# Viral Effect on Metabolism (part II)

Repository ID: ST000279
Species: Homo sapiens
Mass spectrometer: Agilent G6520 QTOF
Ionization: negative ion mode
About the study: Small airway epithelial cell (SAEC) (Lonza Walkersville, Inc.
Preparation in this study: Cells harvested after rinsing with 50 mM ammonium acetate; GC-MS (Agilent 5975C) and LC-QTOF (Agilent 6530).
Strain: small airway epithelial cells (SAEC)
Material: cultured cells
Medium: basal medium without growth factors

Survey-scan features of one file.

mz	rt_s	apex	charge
361.099	262	1.1e3	-
150.041	263	1.5e3	-
365.264	263	1.5e3	-
359.128	263	1.3e3	-
453.163	263	1.3e3	-
362.105	264	1.6e3	-
307.009	264	1.4e3	-
315.107	265	2.0e3	-
357.150	265	1.4e3	-
197.154	265	1.2e3	-
352.856	265	1.2e3	-
325.031	266	2.3e3	-
280.987	266	1.4e3	-
386.818	266	1.3e3	-
331.082	266	1.2e3	-
386.121	266	1.2e3	-
267.156	267	2.0e3	-
235.044	267	1.7e3	-
299.201	267	1.6e3	-
271.030	267	1.5e3	-
448.260	267	1.4e3	-
439.321	267	1.2e3	-
311.158	268	2.1e3	-
230.991	268	1.6e3	-
332.113	268	1.3e3	-
271.227	269	2.5e3	-
216.039	269	1.2e3	-
427.319	270	1.7e3	-
214.049	270	1.5e3	-
255.026	271	1.6e3	-
354.854	271	1.2e3	-
334.142	272	1.3e3	-
315.253	273	2.5e3	-
221.017	274	2.6e3	-
266.150	274	1.7e3	-
326.126	274	1.7e3	-
183.013	274	1.6e3	-
397.147	274	1.5e3	-
283.033	274	1.2e3	-
414.255	274	1.2e3	-
383.121	274	1.2e3	-
185.154	275	3.1e3	-
665.308	275	1.6e3	1
239.023	275	1.5e3	-
287.102	275	1.4e3	-
263.047	276	2.4e3	-
125.013	276	1.6e3	-
239.019	276	1.4e3	-
294.121	276	1.3e3	-
250.027	276	1.3e3	-
217.025	277	3.1e3	-
341.109	277	2.8e3	-
377.084	277	2.4e3	-
235.045	277	1.4e3	-
125.009	277	1.4e3	-
132.013	277	1.3e3	-
316.102	278	2.0e3	-
413.120	278	1.5e3	-
359.121	278	1.4e3	-
268.155	279	1.3e3	-
341.027	279	1.2e3	-
117.001	279	1.2e3	-
347.095	279	1.2e3	-
280.984	280	2.5e3	-
351.094	280	2.4e3	-
262.071	280	2.1e3	-
194.985	280	1.1e3	-
344.143	281	1.8e3	-
383.132	281	1.2e3	-
365.109	282	2.0e3	-
237.088	282	1.6e3	-
263.102	282	1.4e3	-
212.070	282	1.4e3	-
432.261	282	1.2e3	-
233.002	283	2.0e3	-
194.939	283	1.3e3	-
237.015	283	1.2e3	-
315.251	284	1.8e3	-
244.985	284	1.2e3	-
369.114	285	1.6e3	-
362.106	285	1.5e3	-
271.026	285	1.5e3	-
150.042	286	1.7e3	-
171.007	286	1.6e3	-
340.138	286	1.5e3	-
257.047	286	1.5e3	-
115.067	287	2.9e3	-
376.142	287	2.7e3	-
172.142	288	1.5e3	-
341.031	288	1.3e3	-
261.057	289	3.7e3	-
147.045	289	2.9e3	-
383.141	289	2.3e3	-
242.078	289	1.5e3	-
360.116	290	3.3e3	1
149.044	290	2.0e3	-
372.112	290	1.9e3	-
188.037	290	1.6e3	-
316.116	290	1.6e3	-
374.129	291	1.7e3	-
390.152	291	1.6e3	-
447.269	291	1.4e3	-
433.146	291	1.4e3	-
369.108	291	1.3e3	-
407.276	291	1.2e3	-
352.081	291	1.2e3	-
345.090	292	2.4e3	-
325.184	292	2.0e3	-
269.246	292	1.8e3	-
311.167	292	1.6e3	-
301.069	292	1.5e3	-
183.009	292	1.3e3	-
255.029	293	1.9e3	-
347.010	293	1.7e3	-
430.164	293	1.4e3	-
265.042	293	1.3e3	-
241.039	294	3.8e3	-
230.987	294	2.9e3	-
263.044	294	2.8e3	-
180.992	295	2.9e3	-
416.155	295	1.7e3	-
257.045	295	1.5e3	-
171.011	296	1.5e3	-
330.983	297	2.3e3	-
301.072	297	1.6e3	-
269.044	297	1.3e3	-
165.018	297	1.2e3	-
433.292	298	1.8e3	-
289.119	298	1.3e3	-
449.199	298	1.3e3	-
401.116	299	2.2e3	-
142.066	299	1.8e3	-
287.100	300	1.9e3	-
372.110	300	1.5e3	-
416.267	300	1.3e3	-
362.110	300	1.2e3	-
205.082	301	1.9e3	-
374.125	302	1.6e3	-
230.991	303	3.6e3	-
261.051	304	3.4e3	-
280.984	304	3.0e3	-
1154.720	304	2.4e3	-
194.058	304	1.6e3	-
423.100	304	1.4e3	-
430.166	304	1.3e3	-
344.989	304	1.3e3	-
276.049	305	1.7e3	-
271.023	305	1.6e3	-
383.130	305	1.5e3	-
353.129	306	1.2e3	-
174.957	306	1.1e3	-
380.975	307	2.2e3	-
1167.700	308	2.9e3	1
248.051	308	2.3e3	-
262.073	309	1.9e3	-
397.137	309	1.5e3	-
318.147	309	1.4e3	-
234.999	309	1.2e3	-
325.022	310	3.2e3	-
263.102	310	1.4e3	-
352.856	310	1.2e3	-
325.026	311	2.6e3	-
115.071	311	1.7e3	-
623.324	311	1.5e3	-
347.089	311	1.2e3	-
621.304	312	3.9e3	-
844.946	312	1.6e3	-
423.096	312	1.6e3	-
416.266	312	1.4e3	-
374.131	313	1.5e3	-
149.041	313	1.5e3	-
414.252	313	1.3e3	-
112.986	313	1.3e3	-
254.073	313	1.2e3	-
237.090	314	1.4e3	-
598.307	314	1.2e3	-
258.922	314	1.2e3	-
171.102	315	1.3e3	-
316.062	316	1.4e3	-
341.027	316	1.4e3	-
286.047	316	1.3e3	-
872.633	316	1.3e3	-
583.342	316	1.2e3	-
205.053	317	2.8e3	1
122.968	317	2.3e3	-
307.013	317	1.6e3	-
130.078	317	1.4e3	-
347.085	317	1.3e3	-
330.980	318	2.6e3	-
448.262	318	1.3e3	-
365.112	320	1.7e3	-
263.105	320	1.3e3	-
327.020	320	1.2e3	-
149.043	320	1.2e3	-
870.621	321	3.1e3	-
866.588	321	1.8e3	1
275.106	322	2.0e3	-
344.982	322	1.8e3	-
271.026	322	1.6e3	-
622.312	322	1.6e3	-
269.247	323	1.5e3	-
293.097	324	1.8e3	-
194.056	324	1.8e3	-
871.625	324	1.6e3	-
327.016	324	1.5e3	-
607.381	324	1.4e3	-
261.126	324	1.3e3	-
129.089	325	3.0e3	-
868.603	325	2.1e3	-
644.958	325	1.7e3	-
339.033	326	2.6e3	-
232.923	326	1.5e3	-
581.365	326	1.4e3	1
862.557	326	1.4e3	1
597.304	327	3.4e3	-
255.027	327	2.6e3	-
275.104	327	2.1e3	-
341.030	327	1.6e3	-
287.102	327	1.5e3	-
307.016	327	1.5e3	-
237.093	327	1.2e3	-
345.088	328	2.4e3	-
188.939	328	1.5e3	-
233.002	329	2.4e3	-
594.963	329	1.9e3	-
494.968	329	1.8e3	-
352.037	329	1.3e3	-
132.997	330	1.6e3	-
447.270	330	1.2e3	-
234.999	332	1.2e3	-
257.047	333	2.1e3	-
263.046	333	1.7e3	-
798.562	333	1.6e3	-
444.971	335	2.0e3	-
269.044	335	1.6e3	-
271.022	335	1.6e3	-
307.013	335	1.4e3	-
832.509	335	1.4e3	-
817.576	336	2.8e3	-
835.528	336	2.4e3	-
266.151	337	1.4e3	-
344.986	337	1.4e3	-
210.915	337	1.1e3	-
262.075	338	1.4e3	-
187.133	339	2.4e3	-
571.287	339	1.6e3	-
293.178	340	2.8e3	-
129.087	341	2.3e3	-
744.952	341	1.8e3	-
165.023	341	1.2e3	-
265.026	342	1.4e3	-
774.555	343	2.2e3	1
194.986	344	1.4e3	-
701.510	344	1.2e3	-
354.853	345	1.2e3	-
137.028	345	1.2e3	-
344.982	346	1.7e3	-
115.041	347	1.6e3	-
271.021	347	1.4e3	-
772.544	348	2.1e3	1
325.186	348	1.4e3	-
826.499	349	2.1e3	-
279.083	349	1.9e3	-
234.051	349	1.4e3	-
269.245	351	1.5e3	-
165.020	351	1.3e3	-
791.552	352	3.0e3	-
827.502	352	1.2e3	1
770.532	353	1.2e3	-
824.485	355	1.6e3	1
248.059	357	1.2e3	-
344.986	357	1.2e3	-
763.522	359	2.7e3	-
194.056	359	2.0e3	-
806.493	359	1.4e3	-
388.815	359	1.3e3	-
137.026	361	1.6e3	-
480.973	361	1.2e3	-
230.989	362	3.4e3	-
183.007	363	1.3e3	-
744.517	364	2.3e3	1
279.081	364	1.3e3	-
366.053	367	2.3e3	-
301.071	367	2.0e3	-
781.478	367	1.7e3	-
798.470	368	2.1e3	1
480.970	369	1.4e3	-
341.022	369	1.2e3	-
756.476	370	2.6e3	1
414.251	371	1.2e3	-
372.108	372	2.7e3	-
352.038	372	2.0e3	-
291.099	372	1.4e3	-
265.028	372	1.2e3	-
176.983	374	2.3e3	-
286.046	374	1.2e3	-
780.478	375	2.8e3	-
130.993	375	2.8e3	-
115.076	376	2.3e3	-
719.503	376	2.1e3	-
233.002	376	2.0e3	-
365.262	376	1.5e3	-
444.972	378	1.8e3	-
134.974	379	1.3e3	-
343.082	379	1.2e3	-
271.019	380	1.3e3	-
735.494	380	1.2e3	-
116.963	381	3.5e3	-
754.462	381	2.5e3	1
894.944	382	1.4e3	-
730.464	383	2.3e3	1
311.170	383	1.3e3	-
194.985	383	1.2e3	-
734.489	384	3.8e3	-
352.036	384	1.8e3	-
194.940	384	1.7e3	-
204.913	384	1.4e3	-
248.051	385	1.7e3	-
188.940	385	1.5e3	-
165.023	385	1.2e3	-
407.275	386	1.2e3	-
230.987	387	3.9e3	-
174.059	387	2.2e3	-
325.183	387	1.9e3	1
432.262	387	1.4e3	-
134.973	387	1.2e3	-
325.024	388	2.8e3	-
263.104	388	1.2e3	-
194.939	389	1.7e3	-
174.957	389	1.3e3	-
271.024	390	1.4e3	-
138.941	391	1.7e3	-
289.073	391	1.6e3	-
289.119	391	1.3e3	-
365.261	391	1.2e3	-
215.036	392	2.1e3	-
341.027	392	1.2e3	-
255.028	393	2.4e3	-
316.064	393	1.3e3	-
392.134	393	1.2e3	-
165.025	393	1.2e3	-
262.073	395	2.1e3	-
447.273	395	1.4e3	-
344.986	395	1.4e3	-
704.447	395	1.2e3	-
202.052	396	3.6e3	-
365.109	396	1.8e3	-
325.184	396	1.4e3	-
325.022	397	3.1e3	-
261.057	397	2.2e3	-
233.001	397	2.0e3	-
257.046	398	2.0e3	-
316.070	398	1.5e3	-
248.049	399	2.4e3	-
430.974	399	1.9e3	-
269.044	399	1.9e3	-
276.050	399	1.8e3	-
289.070	399	1.5e3	-
132.936	399	1.3e3	-
275.105	400	2.3e3	-
192.069	402	1.8e3	-
220.065	402	1.7e3	-
265.029	402	1.5e3	-
344.982	404	1.4e3	-
339.031	405	1.8e3	-
262.070	405	1.7e3	-
334.143	405	1.3e3	-
341.022	405	1.2e3	-
345.089	406	2.5e3	-
392.137	406	1.5e3	-
388.131	406	1.4e3	-
195.048	406	1.3e3	-
181.069	407	2.2e3	-
273.010	407	1.5e3	-
140.033	407	1.5e3	-
271.029	407	1.5e3	-
316.076	407	1.3e3	-
287.100	408	2.0e3	-
414.253	410	1.4e3	-
291.106	410	1.4e3	-
391.094	410	1.4e3	-
74.025	411	2.7e3	-
401.098	411	1.2e3	-
348.118	412	1.9e3	-
165.025	412	1.4e3	-
341.017	412	1.2e3	-
263.037	413	2.6e3	-
344.098	413	1.7e3	-
448.261	413	1.4e3	-
330.109	415	2.3e3	-
435.117	415	1.3e3	-
359.068	416	2.4e3	-
373.062	418	1.8e3	-
444.973	418	1.7e3	-
291.121	422	1.9e3	-
292.061	424	2.1e3	-
498.222	424	1.5e3	-
242.177	425	2.1e3	-
359.131	425	1.9e3	-
129.089	425	1.6e3	-
